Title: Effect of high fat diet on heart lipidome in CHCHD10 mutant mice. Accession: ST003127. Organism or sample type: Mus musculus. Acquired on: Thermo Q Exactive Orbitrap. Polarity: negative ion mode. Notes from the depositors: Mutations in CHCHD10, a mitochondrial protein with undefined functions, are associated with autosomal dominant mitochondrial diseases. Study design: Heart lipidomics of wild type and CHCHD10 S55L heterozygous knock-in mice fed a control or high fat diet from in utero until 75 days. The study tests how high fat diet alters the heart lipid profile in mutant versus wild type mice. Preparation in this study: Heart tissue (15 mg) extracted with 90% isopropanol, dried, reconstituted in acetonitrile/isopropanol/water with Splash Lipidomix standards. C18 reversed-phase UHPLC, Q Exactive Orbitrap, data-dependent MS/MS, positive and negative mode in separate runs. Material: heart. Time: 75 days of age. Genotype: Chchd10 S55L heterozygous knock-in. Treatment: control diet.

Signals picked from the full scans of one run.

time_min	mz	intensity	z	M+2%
20.63	822.6043	4.8e5	1	-
20.63	658.5458	6.9e4	-	-
20.63	1058.6985	6.2e4	-	-
20.65	990.7108	5.5e5	1	22
20.65	808.5851	1.7e5	-	-
20.65	996.6215	8.4e4	-	-
20.65	959.6417	7.7e4	1	-
20.65	777.6383	6.5e4	-	-
20.65	945.6190	6.4e4	1	-
20.65	735.4742	4.5e4	-	-
20.65	954.6421	4.3e4	-	-
20.67	770.5323	1.5e5	1	-
20.67	1010.6413	1.3e5	1	-
20.67	930.6325	8.1e4	-	-
20.67	1009.6240	7.8e4	-	-
20.67	1557.2330	7.5e4	1	-
20.67	591.5537	6.8e4	-	-
20.67	787.5235	6.1e4	-	-
20.67	802.6400	5.8e4	-	-
20.68	942.6513	4.8e5	1	16
20.68	941.6357	2.9e5	-	-
20.68	705.5794	2.7e5	1	21
20.68	936.6682	1.4e5	1	-
20.68	695.5474	1.4e5	1	-
20.68	1005.6066	1.1e5	1	41
20.68	1061.6409	1.1e5	1	-
20.68	678.5606	1.1e5	-	-
20.68	692.3414	1.0e5	-	-
20.68	766.5756	1.0e5	1	-
20.68	1044.6088	8.2e4	1	-
20.68	932.6224	7.0e4	-	-
20.68	1451.8599	5.9e4	1	-
20.68	858.3221	5.0e4	-	-
20.68	675.5363	4.7e4	-	-
20.68	1123.8476	4.4e4	-	-
20.68	405.0165	4.3e4	-	-
20.70	846.5645	5.0e5	-	-
20.70	688.5892	4.9e5	1	12
20.70	993.6503	4.8e5	1	20
20.70	796.5481	4.6e5	1	18
20.70	1541.2372	3.7e5	1	53
20.70	872.6838	3.5e5	1	-
20.70	1591.2527	2.8e5	1	71
20.70	851.6134	2.6e5	1	23
20.70	987.6351	2.6e5	1	-
20.70	998.7532	1.4e5	1	-
20.70	841.5704	9.8e4	-	-
20.70	1055.6238	7.8e4	1	-
20.70	857.0241	7.3e4	-	-
20.70	825.5979	5.9e4	-	-
20.70	944.7068	5.1e4	-	-
20.70	898.6554	4.9e4	-	-
20.70	1070.5883	4.9e4	-	-
20.70	648.9557	4.3e4	-	-
20.72	928.6269	5.0e5	1	-
20.72	902.6100	3.2e5	1	15
20.72	214.4216	1.8e5	-	-
20.72	819.6621	1.5e5	1	-
20.72	909.6427	1.4e5	-	-
20.72	971.6519	1.1e5	1	-
20.72	1165.7595	9.3e4	-	-
20.72	214.6724	8.6e4	-	-
20.72	901.7005	8.5e4	-	-
20.72	889.6719	8.0e4	-	-
20.72	858.3458	7.9e4	-	-
20.72	826.5963	5.6e4	-	-
20.72	944.6004	5.5e4	-	-
20.72	225.0401	5.3e4	-	-
20.72	919.5984	5.3e4	1	-
20.72	1338.8685	5.2e4	-	-
20.72	970.5968	5.2e4	-	-
20.72	1137.7373	4.4e4	-	-
20.74	870.6216	3.4e5	1	36
20.74	877.6289	3.0e5	1	15
20.74	910.6548	2.4e5	-	-
20.74	1515.2225	1.7e5	1	-
20.74	1002.5981	1.7e5	1	-
20.74	1407.5583	5.9e4	2	-
20.74	1001.7189	5.8e4	-	-
20.74	774.6050	4.2e4	-	-
20.76	863.6879	1.0e5	-	-
20.76	242.1758	5.8e4	-	-
20.76	640.5343	4.6e4	-	-
20.76	437.0226	4.3e4	-	-
20.76	481.3324	4.3e4	-	-
20.76	618.8866	4.3e4	-	-
20.76	211.1322	4.2e4	-	-
20.78	814.6422	5.1e5	1	16
20.78	846.6669	3.2e5	-	-
20.78	1565.2353	9.9e4	1	94
20.78	1394.5468	5.5e4	2	-
20.78	459.3267	5.3e4	-	-
20.80	1382.0392	6.5e4	-	-
20.80	712.5648	6.0e4	-	-
20.80	651.9504	5.3e4	-	-
20.82	1163.7513	3.1e5	1	-
20.82	207.9176	1.4e5	-	-
20.82	976.5860	1.3e5	1	-
20.82	1381.5412	8.7e4	-	-
20.82	945.6433	8.3e4	1	45
